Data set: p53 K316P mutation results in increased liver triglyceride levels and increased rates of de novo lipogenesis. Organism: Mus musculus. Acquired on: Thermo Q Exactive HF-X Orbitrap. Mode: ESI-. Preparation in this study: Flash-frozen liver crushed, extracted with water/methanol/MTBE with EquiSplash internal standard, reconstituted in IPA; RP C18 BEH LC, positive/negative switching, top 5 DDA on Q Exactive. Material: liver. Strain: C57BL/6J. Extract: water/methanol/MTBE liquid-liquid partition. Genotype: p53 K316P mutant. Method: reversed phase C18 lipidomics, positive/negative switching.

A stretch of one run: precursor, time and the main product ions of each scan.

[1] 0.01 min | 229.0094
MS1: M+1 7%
++++ >70%: 229.0091

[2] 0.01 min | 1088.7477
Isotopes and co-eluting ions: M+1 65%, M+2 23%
++++ >70%: 197.1284 | +++ 30-70%: 101.0716 / 143.1178 / 155.0816 / 173.9912 / 217.9424 / 217.9650 / 784.9223 / 1014.3439 / 1047.0475

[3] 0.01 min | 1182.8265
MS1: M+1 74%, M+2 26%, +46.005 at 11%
++++ >70%: 197.1288 / 302.1876 / 620.7346 / 1111.9895 | +++ 30-70%: 967.1313 / 1152.0983

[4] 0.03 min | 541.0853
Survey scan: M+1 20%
++++ >70%: 213.0136 / 497.0942 | +++ 30-70%: 217.0464 | ++ 10-30%: 75.9919 / 126.9724 / 153.1770 / 283.8411 / 382.6836

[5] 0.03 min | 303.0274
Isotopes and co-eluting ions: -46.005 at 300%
++++ >70%: 257.0212 | +++ 30-70%: 217.1669 | ++ 10-30%: 216.9884 / 262.9923 / 282.9815

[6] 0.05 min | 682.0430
++++ >70%: 453.0362 | +++ 30-70%: 51.0233 / 72.9614 / 89.1194 / 138.8754 / 213.0156 / 249.7578 / 261.7338 / 347.2054 / 486.7426 / 571.8271 / 682.0486

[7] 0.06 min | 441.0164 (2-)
++++ >70%: 441.0167 | ++ 10-30%: 60.6907 / 217.3094 | + <10%: 55.3809 / 65.1364 / 78.7830 / 78.8799 / 148.9816 / 151.3066 / 166.0063 / 170.4355 / 193.1973

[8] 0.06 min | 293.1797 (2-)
++++ >70%: 293.1796 | +++ 30-70%: 96.9591 | + <10%: 51.3138 / 60.7256 / 62.6923 / 67.9195 / 193.1587 / 216.6792 / 229.0281 / 251.2567 / 252.9897

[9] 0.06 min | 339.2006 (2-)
++++ >70%: 339.2004 | ++ 10-30%: 183.0121 / 217.3326 | + <10%: 60.6884 / 77.7473 / 110.2737 / 122.1508 / 136.2048 / 278.9869 / 318.9818

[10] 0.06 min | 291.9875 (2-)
++++ >70%: 228.0252 / 291.9877 | ++ 10-30%: 217.3337 | + <10%: 77.9647 / 217.3104

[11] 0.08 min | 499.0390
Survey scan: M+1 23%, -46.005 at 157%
++++ >70%: 453.0351 | +++ 30-70%: 60.9846 | ++ 10-30%: 57.9828 / 60.9876 / 62.0252 / 342.2727

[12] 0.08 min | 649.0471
++++ >70%: 649.0417 | ++ 10-30%: 56.0216 / 60.9852 / 435.0277 / 450.2607

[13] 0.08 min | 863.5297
++++ >70%: 218.9436 | +++ 30-70%: 79.9082 / 213.0132 / 279.7748 / 329.0164 / 519.0302 / 519.5131

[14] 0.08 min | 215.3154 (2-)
++++ >70%: 125.8723 | +++ 30-70%: 122.8930 / 157.8625 | ++ 10-30%: 60.6293 / 126.8799 / 128.9948 / 166.9911 / 186.8973 / 194.9863 / 218.9232 | + <10%: 51.2979 / 55.8604 / 70.9991 / 75.8784 / 191.7538 / 222.9789

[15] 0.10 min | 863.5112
++++ >70%: 60.9901 / 213.0140 / 302.1891 | +++ 30-70%: 60.9867 / 67.0394 / 626.8618 / 706.6702

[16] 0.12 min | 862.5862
++++ >70%: 60.9834 / 213.0145 / 302.1884 | +++ 30-70%: 60.9803 / 190.8160 / 216.0077

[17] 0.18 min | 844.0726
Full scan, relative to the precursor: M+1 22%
++++ >70%: 60.9835 / 437.6652 | +++ 30-70%: 114.0072 / 325.2228 / 580.8630 / 644.6727

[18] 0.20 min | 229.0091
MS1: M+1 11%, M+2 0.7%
++++ >70%: 229.0091

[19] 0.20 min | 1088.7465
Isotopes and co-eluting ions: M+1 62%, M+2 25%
++++ >70%: 155.0817 / 197.1290 | +++ 30-70%: 143.1188 / 186.1237 / 508.3602 / 706.0693 / 896.3383 / 1088.7465 | ++ 10-30%: 99.9310 / 101.0704 / 170.8350 / 207.1500 / 266.9766 / 551.2187

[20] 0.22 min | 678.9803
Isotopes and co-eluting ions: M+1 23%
++++ >70%: 166.9921 / 215.6101 | +++ 30-70%: 60.8230 | ++ 10-30%: 53.2092 / 57.1599 / 84.4735 / 107.7806 / 180.0289 / 215.5848 / 239.9921

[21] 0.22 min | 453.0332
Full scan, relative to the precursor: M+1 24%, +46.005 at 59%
++++ >70%: 453.0345 | +++ 30-70%: 213.0146 | ++ 10-30%: 143.0103 | + <10%: 90.9588 / 127.9030 / 264.7040 / 286.8967

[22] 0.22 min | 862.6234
++++ >70%: 217.9137 | +++ 30-70%: 62.0039 / 146.8645 / 224.8348 / 236.9432 / 590.9170 / 806.8190

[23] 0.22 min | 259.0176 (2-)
++++ >70%: 259.0177 | ++ 10-30%: 213.0143 | + <10%: 56.3432 / 60.7052 / 76.9961 / 83.3353 / 108.5934 / 112.9845 / 143.0105 / 163.0171 / 170.4695 / 189.0169 / 192.9897 / 211.0165 / 217.0535 / 239.0144

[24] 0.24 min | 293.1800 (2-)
++++ >70%: 293.1795 | +++ 30-70%: 96.9591 | + <10%: 60.9011 / 193.1596 / 215.0940 / 215.1193 / 229.0284

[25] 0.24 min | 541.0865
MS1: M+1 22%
++++ >70%: 213.0141 / 497.0942 | +++ 30-70%: 215.0813 / 215.1075 | ++ 10-30%: 60.8985 / 63.9467 / 70.0942 / 305.2393 / 314.9589 / 407.0990 / 426.9606

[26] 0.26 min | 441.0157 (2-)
++++ >70%: 441.0162 | ++ 10-30%: 215.6784 / 302.1927 | + <10%: 60.8089 / 62.1858 / 70.0748 / 94.3444 / 172.3875 / 215.7175 / 240.3907 / 274.6982

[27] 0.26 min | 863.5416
++++ >70%: 213.0143 | +++ 30-70%: 244.1760 / 573.7312 / 822.2881 / 861.5454

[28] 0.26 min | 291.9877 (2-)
++++ >70%: 228.0252 / 291.9878 | ++ 10-30%: 215.3132 | + <10%: 60.8625 / 237.0620 / 312.5166

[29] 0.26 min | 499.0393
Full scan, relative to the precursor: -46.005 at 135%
++++ >70%: 453.0342 | ++ 10-30%: 67.0715 / 78.0901 / 147.1792 / 231.1557 / 244.9499 / 435.4760 / 457.1487

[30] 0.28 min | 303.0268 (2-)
++++ >70%: 257.0211 | ++ 10-30%: 51.8584 / 56.8916 / 60.9842 / 60.9872 / 115.3095 / 128.3295 / 162.4241 / 216.9881 / 282.9790 / 284.4465

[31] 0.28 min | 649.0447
++++ >70%: 649.0471 | ++ 10-30%: 60.9847 / 60.9876 / 199.9963 / 367.0221 / 435.0244

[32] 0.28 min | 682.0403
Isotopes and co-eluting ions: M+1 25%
++++ >70%: 453.0323 / 682.0471 | +++ 30-70%: 60.9839 / 104.0267 / 110.9198 / 213.0156 / 273.9835

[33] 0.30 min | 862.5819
++++ >70%: 213.0133 | +++ 30-70%: 60.9818 / 60.9848

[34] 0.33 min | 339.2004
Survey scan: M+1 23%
++++ >70%: 339.2000 | + <10%: 102.9481 / 139.9743 / 146.8161 / 146.9374 / 183.0117 / 221.0504 / 318.9790

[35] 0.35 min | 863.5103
++++ >70%: 214.9502 | +++ 30-70%: 213.0141 | ++ 10-30%: 60.9406 / 138.8598 / 422.2119 / 632.2747 | + <10%: 94.0790 / 244.8665

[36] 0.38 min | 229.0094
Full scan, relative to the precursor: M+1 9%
++++ >70%: 229.0094

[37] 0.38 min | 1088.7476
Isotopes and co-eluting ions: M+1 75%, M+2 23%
++++ >70%: 143.1186 / 155.0819 / 186.1253 / 197.1288 | +++ 30-70%: 226.9766 / 228.1704 / 257.1634 / 302.1825 / 421.7640 / 612.7438 / 618.0497 / 670.6715 / 874.3733

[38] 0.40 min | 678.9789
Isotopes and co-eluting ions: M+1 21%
++++ >70%: 166.9922 | +++ 30-70%: 60.9866 | ++ 10-30%: 60.9831 / 102.0755 / 149.1925 / 333.3882 / 346.9658 / 503.2217

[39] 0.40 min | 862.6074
++++ >70%: 213.0145 | +++ 30-70%: 132.8634 / 140.0236 / 203.9259 / 222.8608 / 406.9456

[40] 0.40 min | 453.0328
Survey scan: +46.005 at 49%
++++ >70%: 453.0342 | +++ 30-70%: 213.0141 | ++ 10-30%: 143.0104 / 217.0355 / 217.0613 | + <10%: 105.9049 / 239.0089 / 258.7211

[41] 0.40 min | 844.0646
++++ >70%: 60.9825 / 302.1898 | +++ 30-70%: 145.9043 / 180.1392 / 265.1622 / 321.3925 / 469.9161

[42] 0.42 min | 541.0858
++++ >70%: 213.0136 / 215.0921 / 497.0950 | ++ 10-30%: 60.8998 / 73.0190 / 227.2696 / 227.9552 / 302.2313 / 423.0905 / 469.7557

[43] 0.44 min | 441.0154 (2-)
++++ >70%: 441.0153 | ++ 10-30%: 217.3201 | + <10%: 53.9730 / 60.6913 / 62.9767 / 68.8764 / 74.9145 / 101.0626 / 104.5884 / 217.3439

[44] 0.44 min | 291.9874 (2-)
++++ >70%: 228.0249 / 291.9873 | ++ 10-30%: 215.3007 | + <10%: 60.8612 / 60.8641 / 212.8035 / 215.3264

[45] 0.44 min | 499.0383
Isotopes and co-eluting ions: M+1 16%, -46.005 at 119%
++++ >70%: 453.0309 | +++ 30-70%: 218.8482 | ++ 10-30%: 51.8227 / 60.6346 / 80.8447 / 213.0152 / 220.5677

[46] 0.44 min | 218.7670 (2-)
++++ >70%: 198.9818 | +++ 30-70%: 60.6344 / 108.9905 / 132.9900 / 170.9875 / 190.9891 | ++ 10-30%: 65.9646 / 133.2840 / 189.0784

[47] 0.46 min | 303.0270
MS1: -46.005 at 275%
++++ >70%: 257.0210 | ++ 10-30%: 60.9852 / 61.8972 / 83.9837 / 103.1000 / 216.9885 / 301.0276

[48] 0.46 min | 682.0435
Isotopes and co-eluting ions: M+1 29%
++++ >70%: 453.0335 | +++ 30-70%: 51.9114 / 60.9860 / 72.0951 / 181.0970 / 213.0149 / 221.1637 / 302.2437 / 339.4057 / 682.0370

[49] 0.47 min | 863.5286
++++ >70%: 60.9852 / 213.0142 | +++ 30-70%: 60.9883 / 95.0728 / 127.8997 / 190.9104 / 268.0981 / 291.1841 / 393.1406 / 702.5626 / 759.0287

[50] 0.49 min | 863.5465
++++ >70%: 213.0137 / 218.8466 | +++ 30-70%: 64.0029 / 101.9300 / 167.1804 / 193.1865 / 260.0007 | ++ 10-30%: 307.8208

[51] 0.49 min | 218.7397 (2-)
++++ >70%: 198.9816 | +++ 30-70%: 60.6354 / 132.9894 / 170.9863 / 178.9917 | ++ 10-30%: 68.6568 / 113.8229

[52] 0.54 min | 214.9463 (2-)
++++ >70%: 122.8931 / 186.8969 | +++ 30-70%: 125.8720 / 194.9868 | ++ 10-30%: 54.5323 / 60.9847 / 70.4288 / 74.8387 / 118.0675 / 157.8615 / 166.9915 / 218.9471 | + <10%: 82.0828

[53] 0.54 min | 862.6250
++++ >70%: 60.9825 / 213.0136 | +++ 30-70%: 60.9855 / 173.0282 / 294.0193 / 301.2702

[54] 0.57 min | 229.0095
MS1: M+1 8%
++++ >70%: 229.0094

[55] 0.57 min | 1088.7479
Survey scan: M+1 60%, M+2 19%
++++ >70%: 143.1186 / 155.0825 / 197.1289 / 893.6201 | +++ 30-70%: 127.0500 / 186.1247 / 256.2028 / 390.1787 / 506.1817 / 685.3244

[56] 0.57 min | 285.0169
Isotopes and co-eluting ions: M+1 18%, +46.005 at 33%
++++ >70%: 257.0216 | ++ 10-30%: 244.9850 / 264.9907 | + <10%: 66.8918 / 108.8819

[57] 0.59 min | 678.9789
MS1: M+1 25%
++++ >70%: 166.9914 | ++ 10-30%: 63.0610 / 69.9503 / 93.1310 / 98.1068 / 179.9375 / 365.1105 / 404.9782 / 483.7095 / 654.4241 / 678.9692

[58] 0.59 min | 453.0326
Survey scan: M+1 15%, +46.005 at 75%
++++ >70%: 453.0341 | +++ 30-70%: 213.0142 | ++ 10-30%: 60.9875 / 143.0103 / 302.1931 | + <10%: 273.7545

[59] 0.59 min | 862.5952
++++ >70%: 217.0339 | +++ 30-70%: 104.9119 / 108.8942 / 210.9770 / 302.1991 / 434.4086 / 533.6409 / 571.1190 / 635.5403 / 701.1359

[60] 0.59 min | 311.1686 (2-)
++++ >70%: 311.1692 | ++ 10-30%: 183.0123 | + <10%: 60.9862 / 75.6933 / 109.0064 / 109.0147 / 124.0881 / 136.9094 / 184.0184 / 269.9424 / 282.9888 / 290.9876 / 293.2088 / 295.2155

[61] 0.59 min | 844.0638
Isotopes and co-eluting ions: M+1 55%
++++ >70%: 60.9837 | +++ 30-70%: 93.0675 / 175.7943 / 279.1635 / 291.8139 / 299.0027 / 368.4293 / 404.6974 / 703.4568

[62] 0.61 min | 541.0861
++++ >70%: 213.0137 / 497.0963 | ++ 10-30%: 191.2317 / 237.8807

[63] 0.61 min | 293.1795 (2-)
++++ >70%: 293.1792 | +++ 30-70%: 96.9589 | + <10%: 60.6332 / 61.0848 / 72.1157 / 74.2532 / 75.3713 / 81.1980 / 92.9944 / 93.5194 / 142.9645 / 193.1591 / 198.7266 / 218.9444 / 229.0279
